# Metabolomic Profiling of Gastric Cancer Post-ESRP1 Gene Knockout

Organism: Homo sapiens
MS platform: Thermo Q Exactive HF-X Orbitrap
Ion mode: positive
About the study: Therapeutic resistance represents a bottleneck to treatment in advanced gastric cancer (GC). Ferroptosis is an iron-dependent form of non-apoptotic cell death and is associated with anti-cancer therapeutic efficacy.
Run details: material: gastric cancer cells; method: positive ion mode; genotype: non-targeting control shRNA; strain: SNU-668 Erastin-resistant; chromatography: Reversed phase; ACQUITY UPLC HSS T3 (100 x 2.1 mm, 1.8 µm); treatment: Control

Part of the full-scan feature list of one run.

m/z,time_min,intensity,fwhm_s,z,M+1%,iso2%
196.1693,6.46,8.3e6,4,-,-,-
133.1011,6.46,7.2e6,4,-,-,-
179.1428,6.46,5.3e6,4,-,-,-
207.1741,6.46,5.1e6,3,-,-,-
70.0648,6.46,4.5e6,4,-,-,-
168.1381,6.46,4.2e6,4,-,-,-
167.1428,6.46,4.0e6,4,-,-,-
221.1896,6.46,3.8e6,3,-,-,-
153.1272,6.46,3.7e6,3,-,-,-
477.3180,6.46,3.1e6,9,1,46,-
439.3408,6.46,3.0e6,5,-,-,-
262.2525,6.46,2.9e6,5,-,-,-
221.2260,6.46,2.2e6,3,-,-,-
131.0855,6.46,1.7e6,13,-,-,-
495.3080,6.46,1.7e6,6,-,-,-
106.0654,6.46,1.6e6,3,-,-,-
84.0963,6.46,1.4e6,5,-,-,-
233.1315,6.46,1.3e6,24,-,-,-
123.1169,6.47,7.6e6,4,-,-,-
147.1166,6.47,7.4e6,4,-,-,-
193.1586,6.47,4.8e6,5,-,-,-
137.1324,6.47,4.4e6,4,-,-,-
338.3407,6.47,4.3e6,4,-,-,-
203.1792,6.47,3.6e6,3,-,-,-
151.1480,6.47,3.0e6,4,-,-,-
203.1276,6.47,2.8e6,11,-,-,-
137.0960,6.47,2.2e6,6,-,-,-
205.1949,6.47,1.6e6,3,-,-,-
719.5769,6.47,1.4e6,5,-,-,-
476.2531,6.48,3.7e6,2,-,-,-
131.1624,6.48,2.6e6,21,-,-,-
98.9845,6.48,2.5e6,9,-,-,-
556.5290,6.48,2.4e6,3,-,-,-
83.0494,6.48,2.2e6,9,-,-,-
211.1883,6.48,1.7e6,4,-,-,-
391.2832,6.48,1.6e6,13,-,-,-
316.2303,6.48,1.6e6,5,-,-,-
223.1299,6.48,9.9e5,3,-,-,-
518.3207,6.49,1.1e7,4,1,27,-
460.2794,6.49,1.1e7,3,1,22,-
383.2758,6.49,8.6e6,3,-,-,-
534.2949,6.49,5.8e6,2,-,-,-
342.2996,6.49,4.1e6,3,-,-,-
295.1872,6.49,3.5e6,4,-,-,-
783.5688,6.49,3.0e6,8,-,-,-
498.2349,6.49,2.5e6,3,-,-,-
467.3322,6.49,2.0e6,7,-,-,-
399.3079,6.49,1.8e6,5,-,-,-
401.1516,6.49,1.5e6,6,-,-,-
331.1450,6.49,1.5e6,19,-,-,-
163.0724,6.49,1.4e7,3,-,-,-
369.2602,6.49,1.1e7,4,1,22,-
560.3104,6.49,8.2e6,6,1,28,-
251.1611,6.49,7.9e6,4,-,-,-
512.5029,6.49,7.4e6,3,-,-,-
179.1037,6.49,4.9e6,3,-,-,-
193.1193,6.49,3.7e6,3,-,-,-
364.2815,6.49,2.2e6,2,-,-,-
385.1776,6.49,2.0e6,6,-,-,-
311.2189,6.49,1.4e6,5,-,-,-
533.2834,6.49,1.3e6,3,-,-,-
80.1649,6.49,9.4e5,3,-,-,-
675.5425,6.50,9.4e6,6,1,45,-
455.3204,6.50,5.2e6,57,-,-,-
421.2664,6.50,3.4e6,17,-,-,-
482.2608,6.50,2.1e6,2,-,-,-
378.1961,6.50,2.1e6,7,-,-,-
528.4612,6.50,2.0e6,3,-,-,-
103.1250,6.50,1.6e6,20,-,-,-
282.2218,6.51,8.1e6,3,-,-,-
275.1190,6.51,7.5e6,68,-,-,-
300.2893,6.51,4.3e6,2,-,-,-
486.2944,6.51,3.2e6,2,-,-,-
459.3073,6.51,2.2e6,2,-,-,-
697.5242,6.51,2.1e6,3,-,-,-
167.1541,6.51,1.4e6,38,-,-,-
535.5187,6.52,1.1e7,2,-,-,-
326.3049,6.52,4.2e6,2,-,-,-
297.2894,6.53,1.2e7,3,-,-,-
511.5185,6.53,7.4e6,2,-,-,-
228.1956,6.53,5.9e6,4,-,-,-
316.3202,6.53,4.9e6,3,-,-,-
798.5390,6.53,3.5e6,14,-,-,-
107.9670,6.53,2.0e6,4,-,-,-
329.1661,6.53,2.3e6,3,-,-,-
136.0215,6.53,1.8e6,10,-,-,-
121.1012,6.54,1.4e7,7,-,-,-
97.0651,6.54,5.8e6,9,-,-,-
100.0760,6.54,5.4e6,7,-,-,-
299.3049,6.54,4.5e6,5,-,-,-
222.5700,6.54,2.6e6,6,-,-,-
72.0450,6.54,1.9e6,2,-,-,-
135.1167,6.55,1.5e7,5,-,-,-
128.1070,6.55,1.2e7,6,-,-,-
111.0806,6.55,5.4e6,5,-,-,-
125.0961,6.55,4.4e6,7,-,-,-
303.0562,6.55,3.1e6,6,-,-,-
195.1742,6.55,2.9e6,7,-,-,-
362.2408,6.55,2.9e6,13,-,-,-
753.5219,6.55,2.8e6,7,-,-,-
143.1259,6.55,2.7e6,5,-,-,-
198.2214,6.55,2.5e6,5,-,-,-
223.2052,6.55,2.4e6,6,-,-,-
116.0707,6.55,1.7e6,14,-,-,-
80.1755,6.55,1.6e6,11,-,-,-
70.5687,6.56,1.1e7,5,-,-,-
149.1323,6.56,1.1e7,5,-,-,-
704.5217,6.56,9.0e6,7,-,-,-
107.0857,6.56,8.5e6,5,-,-,-
93.0702,6.56,6.7e6,6,-,-,-
70.5700,6.56,6.5e6,6,-,-,-
191.1792,6.56,6.3e6,5,-,-,-
240.2682,6.56,5.7e6,4,-,-,-
177.1636,6.56,5.4e6,6,-,-,-
209.1898,6.56,4.5e6,4,-,-,-
167.1429,6.56,4.1e6,4,-,-,-
264.2687,6.56,4.0e6,3,-,-,-
205.1949,6.56,3.3e6,4,-,-,-
86.0604,6.56,2.8e6,6,-,-,-
283.5352,6.56,2.8e6,4,-,-,-
86.0968,6.56,2.3e6,18,-,-,-
70.8196,6.56,2.2e6,6,-,-,-
304.2607,6.56,1.0e7,4,1,29,-
482.3231,6.56,7.8e6,4,1,31,-
452.3125,6.56,4.0e6,4,-,-,-
398.2822,6.56,3.3e6,33,-,-,-
70.8206,6.56,2.0e6,5,-,-,-
80.1653,6.56,1.5e6,7,-,-,-
481.3485,6.57,5.7e6,4,-,-,-
480.3435,6.57,3.8e6,3,-,-,-
701.5578,6.57,3.4e6,7,-,-,-
504.3053,6.57,2.8e6,4,-,-,-
97.1014,6.57,2.6e6,5,-,-,-
705.5244,6.58,3.7e6,7,-,-,-
708.6477,6.58,2.2e6,6,-,-,-
782.5667,6.59,7.3e6,23,-,-,-
752.5185,6.59,6.8e6,6,-,-,-
734.5677,6.59,5.1e6,9,-,-,-
531.3915,6.59,3.6e6,4,-,-,-
588.4311,6.59,3.5e6,5,-,-,-
441.3563,6.59,2.5e6,4,-,-,-
291.2676,6.59,2.4e6,3,-,-,-
500.3622,6.59,1.4e6,6,-,-,-
308.2942,6.59,1.4e7,3,1,16,-
756.5529,6.59,1.2e7,7,1,53,23
465.3532,6.59,4.0e6,7,-,-,-
281.0303,6.59,3.0e6,5,-,-,-
794.5087,6.59,2.7e6,7,-,-,-
334.3099,6.59,2.5e6,2,-,-,-
191.1210,6.59,1.9e6,9,-,-,-
140.1150,6.59,1.7e6,3,-,-,-
270.2788,6.60,1.1e7,3,1,21,-
357.2989,6.60,4.2e6,2,-,-,-
479.3092,6.60,4.0e6,54,-,-,-
383.2758,6.60,1.7e6,9,-,-,-
82.5375,6.60,1.6e6,9,-,-,-
379.2809,6.61,5.4e6,3,-,-,-
778.5347,6.61,4.9e6,6,1,37,-
458.3831,6.61,4.1e6,7,-,-,-
298.2219,6.61,2.0e6,14,-,-,-
223.1538,6.61,1.9e6,9,-,-,-
518.3208,6.61,1.4e6,6,-,-,-
416.3100,6.61,1.4e6,13,-,-,-
296.2945,6.62,7.4e6,4,1,16,-
249.1568,6.62,1.6e6,10,-,-,-
217.1045,6.62,1.1e6,2,-,-,-
282.3611,6.63,5.5e6,4,-,-,-
383.2032,6.63,4.2e6,10,-,-,-
225.1958,6.63,2.0e6,4,-,-,-
167.1541,6.63,1.8e6,15,-,-,-
110.0203,6.63,1.7e6,5,-,-,-
81.0533,6.63,1.6e6,11,-,-,-
425.2137,6.63,3.6e6,11,-,-,-
340.2406,6.63,2.1e6,14,-,-,-
320.2553,6.63,1.8e6,10,-,-,-
215.1250,6.63,1.3e6,2,-,-,-
193.1194,6.63,1.1e6,15,-,-,-
88.0972,6.63,1.1e6,25,-,-,-
122.1257,6.64,1.4e6,20,-,-,-
151.0724,6.64,1.2e6,4,-,-,-
281.1956,6.65,4.9e6,15,-,-,-
735.5711,6.65,2.4e6,13,-,-,-
487.2960,6.65,2.3e6,5,-,-,-
249.1846,6.65,1.5e6,8,-,-,-
98.9845,6.65,1.4e6,4,-,-,-
574.4012,6.66,2.1e6,8,-,-,-
468.3346,6.66,1.2e6,3,-,-,-
191.0700,6.67,7.7e6,3,-,-,-
121.0285,6.67,7.0e6,3,-,-,-
167.0337,6.67,5.2e6,2,-,-,-
454.2919,6.67,5.2e6,3,1,33,-
803.5421,6.67,4.0e6,2,1,73,-
492.4037,6.67,3.8e6,4,1,47,-
190.0497,6.67,3.4e6,3,-,-,-
280.1621,6.67,2.4e6,5,-,-,-
355.2447,6.67,2.0e6,3,-,-,-
495.3278,6.67,1.9e6,8,-,-,-
839.6350,6.67,1.8e6,2,-,-,-
488.3103,6.67,1.7e6,3,-,-,-
459.3080,6.67,1.4e6,4,-,-,-
